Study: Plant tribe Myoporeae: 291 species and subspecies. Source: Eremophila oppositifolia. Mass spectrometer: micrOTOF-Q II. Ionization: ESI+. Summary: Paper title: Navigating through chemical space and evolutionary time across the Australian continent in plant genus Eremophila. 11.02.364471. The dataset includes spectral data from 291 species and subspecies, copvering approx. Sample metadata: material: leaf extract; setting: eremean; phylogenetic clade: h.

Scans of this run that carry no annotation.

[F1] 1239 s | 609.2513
109.064 ... 112; 213.176 ... 114; 339.235 ... 128; 460.369 ... 117; 502.222 ... 117; 521.258 ... 123; 531.238 ... 126; 577.327 ... 123; 591.255 ... 999; 592.260 ... 388

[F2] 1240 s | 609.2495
93.059 ... 175; 131.069 ... 218; 161.153 ... 229; 471.342 ... 183; 472.374 ... 193; 531.213 ... 286; 559.212 ... 394; 591.257 ... 999; 592.260 ... 616

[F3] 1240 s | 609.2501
69.083 ... 248; 127.111 ... 292; 183.151 ... 283; 251.228 ... 274; 407.267 ... 265; 531.237 ... 526; 559.237 ... 261; 591.244 ... 999; 591.313 ... 654; 592.257 ... 906

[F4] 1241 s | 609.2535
223.213 ... 260; 235.156 ... 273; 434.459 ... 233; 455.309 ... 264; 490.799 ... 260; 531.227 ... 233; 559.310 ... 282; 591.268 ... 999; 591.436 ... 251; 592.258 ... 470

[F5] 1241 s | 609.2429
311.208 ... 243; 531.226 ... 317; 577.222 ... 229; 591.263 ... 999; 592.263 ... 654

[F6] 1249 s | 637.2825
275.280 ... 56; 393.078 ... 79; 393.117 ... 70; 525.174 ... 101; 526.188 ... 86; 581.234 ... 999; 582.251 ... 298

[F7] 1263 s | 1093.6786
423.316 ... 78; 427.315 ... 115; 451.315 ... 149; 469.328 ... 999; 470.333 ... 328; 487.342 ... 293; 488.336 ... 119; 529.349 ... 225; 530.357 ... 78; 547.360 ... 148

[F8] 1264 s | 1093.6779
423.320 ... 89; 425.326 ... 118; 427.333 ... 103; 451.313 ... 158; 469.327 ... 999; 470.329 ... 332; 487.341 ... 376; 488.343 ... 125; 529.355 ... 243; 547.363 ... 142

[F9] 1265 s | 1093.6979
423.324 ... 87; 441.331 ... 108; 451.317 ... 131; 469.326 ... 999; 470.328 ... 374; 487.334 ... 355; 488.346 ... 115; 529.337 ... 229; 530.349 ... 90; 547.354 ... 138

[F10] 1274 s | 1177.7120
423.330 ... 84; 451.321 ... 136; 452.321 ... 69; 469.332 ... 999; 470.330 ... 363; 471.334 ... 44; 511.342 ... 86; 511.451 ... 49; 512.380 ... 49; 529.349 ... 156

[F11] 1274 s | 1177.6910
423.326 ... 47; 451.319 ... 162; 452.320 ... 51; 469.328 ... 999; 470.333 ... 298; 471.330 ... 54; 511.335 ... 75; 529.363 ... 56

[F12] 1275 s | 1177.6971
423.323 ... 47; 451.318 ... 158; 452.325 ... 60; 469.328 ... 999; 470.331 ... 309; 471.336 ... 58; 511.339 ... 60; 529.342 ... 64

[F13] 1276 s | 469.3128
197.099 ... 265; 209.098 ... 305; 279.208 ... 431; 307.201 ... 686; 308.206 ... 273; 325.212 ... 417; 405.319 ... 369; 409.310 ... 364; 423.320 ... 999; 451.320 ... 443

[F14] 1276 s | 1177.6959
451.315 ... 220; 452.320 ... 65; 469.327 ... 999; 470.335 ... 350; 471.336 ... 59; 511.340 ... 106; 529.350 ... 42

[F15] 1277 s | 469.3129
181.101 ... 304; 209.096 ... 452; 213.090 ... 309; 227.105 ... 319; 279.205 ... 435; 307.206 ... 648; 325.209 ... 741; 423.322 ... 999; 424.325 ... 430; 451.317 ... 451

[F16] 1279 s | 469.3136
197.126 ... 410; 209.096 ... 743; 213.088 ... 426; 279.211 ... 563; 307.205 ... 749; 325.211 ... 511; 405.313 ... 390; 423.327 ... 999; 433.302 ... 432; 451.315 ... 596

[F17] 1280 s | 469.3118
95.085 ... 346; 209.093 ... 380; 227.105 ... 290; 279.214 ... 433; 307.201 ... 765; 325.214 ... 577; 339.238 ... 338; 423.324 ... 999; 451.322 ... 448; 452.324 ... 341

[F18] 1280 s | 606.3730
371.208 ... 103; 407.333 ... 99; 423.323 ... 267; 424.321 ... 98; 425.331 ... 109; 433.315 ... 154; 451.311 ... 261; 469.322 ... 999; 470.335 ... 318; 470.447 ... 106

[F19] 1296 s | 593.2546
171.129 ... 508; 203.159 ... 474; 209.144 ... 422; 279.233 ... 500; 369.884 ... 465; 533.263 ... 999; 549.481 ... 517

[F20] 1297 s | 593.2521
147.115 ... 194; 277.248 ... 161; 533.260 ... 999; 533.333 ... 256; 534.261 ... 286; 567.296 ... 161; 575.257 ... 161

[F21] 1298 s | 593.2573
176.157 ... 161; 225.178 ... 182; 309.212 ... 153; 492.382 ... 179; 533.248 ... 999; 534.242 ... 257; 550.481 ... 127

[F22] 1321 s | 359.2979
71.084 ... 999; 81.069 ... 514; 83.086 ... 343; 85.100 ... 855; 95.085 ... 809; 97.101 ... 189; 109.101 ... 441; 123.115 ... 370; 267.269 ... 225; 341.314 ... 244

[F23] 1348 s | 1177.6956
163.147 ... 66; 423.323 ... 174; 425.341 ... 58; 451.315 ... 177; 452.324 ... 75; 469.332 ... 999; 470.331 ... 365; 529.349 ... 362; 529.533 ... 59; 530.373 ... 188

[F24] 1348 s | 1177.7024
423.336 ... 85; 424.327 ... 71; 425.325 ... 75; 451.307 ... 95; 469.331 ... 999; 469.490 ... 84; 470.331 ... 343; 471.330 ... 66; 529.349 ... 437; 530.346 ... 90

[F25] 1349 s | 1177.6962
423.322 ... 90; 425.332 ... 49; 433.300 ... 55; 442.351 ... 59; 451.335 ... 73; 469.327 ... 999; 470.333 ... 406; 529.354 ... 394; 530.357 ... 143; 531.352 ... 49

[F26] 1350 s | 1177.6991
423.320 ... 65; 451.317 ... 102; 452.324 ... 56; 469.330 ... 999; 470.332 ... 377; 471.337 ... 46; 487.335 ... 55; 529.350 ... 460; 530.350 ... 136; 589.371 ... 71

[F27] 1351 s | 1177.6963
423.328 ... 55; 441.335 ... 49; 451.320 ... 103; 469.329 ... 999; 470.332 ... 380; 471.336 ... 53; 487.387 ... 44; 529.348 ... 425; 530.352 ... 138; 589.366 ... 47

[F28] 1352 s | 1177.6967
423.329 ... 57; 451.323 ... 70; 469.329 ... 999; 470.331 ... 335; 471.337 ... 44; 529.350 ... 390; 530.354 ... 147; 589.366 ... 47

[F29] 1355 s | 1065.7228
243.173 ... 45; 329.198 ... 42; 437.329 ... 53; 455.348 ... 423; 456.358 ... 91; 457.346 ... 45; 473.361 ... 999; 474.363 ... 402; 475.373 ... 90

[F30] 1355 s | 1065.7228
289.300 ... 54; 427.352 ... 50; 437.331 ... 143; 438.326 ... 47; 455.348 ... 451; 456.355 ... 120; 457.353 ... 45; 473.361 ... 999; 474.365 ... 403; 475.356 ... 84
